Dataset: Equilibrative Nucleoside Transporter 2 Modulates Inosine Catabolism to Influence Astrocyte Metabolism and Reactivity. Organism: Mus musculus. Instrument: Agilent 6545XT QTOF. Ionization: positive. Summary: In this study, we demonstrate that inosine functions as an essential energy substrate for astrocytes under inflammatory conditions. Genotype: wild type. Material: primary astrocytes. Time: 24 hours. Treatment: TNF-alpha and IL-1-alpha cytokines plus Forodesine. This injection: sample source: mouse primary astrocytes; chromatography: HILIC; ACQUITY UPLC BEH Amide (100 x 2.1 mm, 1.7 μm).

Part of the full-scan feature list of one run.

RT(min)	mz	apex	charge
5.01	386.025	6.4e2	-
5.01	426.046	5.7e2	-
5.01	119.035	3.3e2	-
5.01	157.169	3.0e2	-
5.02	515.154	3.4e2	-
5.05	130.142	1.3e3	-
5.06	73.085	8.3e2	-
5.07	159.168	7.8e2	-
5.07	96.080	6.5e2	-
5.07	78.984	4.3e2	-
5.07	109.076	4.2e2	-
5.07	129.102	3.7e2	-
5.07	668.024	1.2e3	-
5.07	683.998	1.0e3	-
5.07	58.065	9.1e2	-
5.07	705.979	4.9e2	-
5.07	463.316	4.6e2	-
5.08	630.068	1.2e3	-
5.08	186.075	7.7e2	-
5.08	322.259	6.8e2	-
5.09	116.106	7.5e2	-
5.10	258.110	9.2e2	-
5.10	55.054	4.9e2	-
5.10	446.133	3.8e2	-
5.10	139.051	3.5e2	-
5.10	442.964	3.2e2	-
5.11	123.055	7.8e2	-
5.11	121.101	5.2e2	-
5.11	122.081	5.0e2	-
5.11	104.071	3.7e2	-
5.11	103.086	3.1e2	-
5.12	212.841	9.7e2	-
5.12	196.868	6.6e2	-
5.12	702.068	6.2e2	-
5.12	124.086	4.3e2	-
5.12	465.333	2.9e2	-
5.12	402.096	2.9e2	-
5.12	262.176	2.8e2	-
5.12	333.194	5.9e2	-
5.12	686.096	3.8e2	-
5.12	213.207	3.6e2	-
5.12	137.096	3.4e2	-
5.13	320.217	4.4e2	-
5.14	121.064	3.0e2	-
5.15	335.073	4.3e2	-
5.16	152.070	3.5e2	-
5.17	178.873	8.5e2	-
5.17	153.091	2.9e2	-
5.17	322.830	2.8e2	-
5.17	99.081	9.0e2	-
5.17	282.838	6.4e2	-
5.17	298.813	5.4e2	-
5.17	103.955	5.3e2	-
5.17	162.899	4.3e2	-
5.17	94.930	4.3e2	-
5.17	130.159	4.1e2	-
5.18	420.749	3.5e2	-
5.19	228.225	1.2e3	-
5.19	338.805	5.0e2	-
5.19	404.776	3.1e2	-
5.21	112.051	7.7e2	-
5.21	75.091	5.4e2	-
5.21	325.043	4.6e2	-
5.21	400.954	4.5e2	-
5.21	262.177	3.5e2	-
5.21	153.138	3.4e2	-
5.21	109.075	3.0e2	-
5.22	97.028	1.4e3	-
5.22	169.085	4.8e2	-
5.22	213.207	2.9e2	-
5.22	375.097	1.1e3	-
5.23	511.095	1.3e3	-
5.23	700.147	9.0e2	-
5.23	184.072	6.9e2	-
5.23	490.225	5.5e2	-
5.23	446.134	5.0e2	-
5.23	101.060	4.8e2	-
5.23	348.070	3.4e2	-
5.23	95.060	3.2e2	-
5.23	345.129	2.9e2	-
5.24	634.113	1.1e3	-
5.24	87.055	4.5e2	-
5.24	269.944	4.5e2	-
5.24	109.064	4.1e2	-
5.24	154.059	2.6e2	-
5.25	564.080	1.3e3	-
5.25	234.024	1.0e3	-
5.25	194.033	7.3e2	-
5.25	672.067	7.3e2	-
5.25	98.000	6.7e2	-
5.25	91.054	4.3e2	-
5.25	253.969	3.7e2	-
5.25	127.075	3.4e2	-
5.26	548.107	5.5e2	-
5.26	291.926	3.2e2	-
5.27	170.033	4.7e2	-
5.27	174.896	4.0e2	-
5.27	402.097	2.9e2	-
5.27	196.877	5.9e2	-
5.27	113.060	4.8e2	-
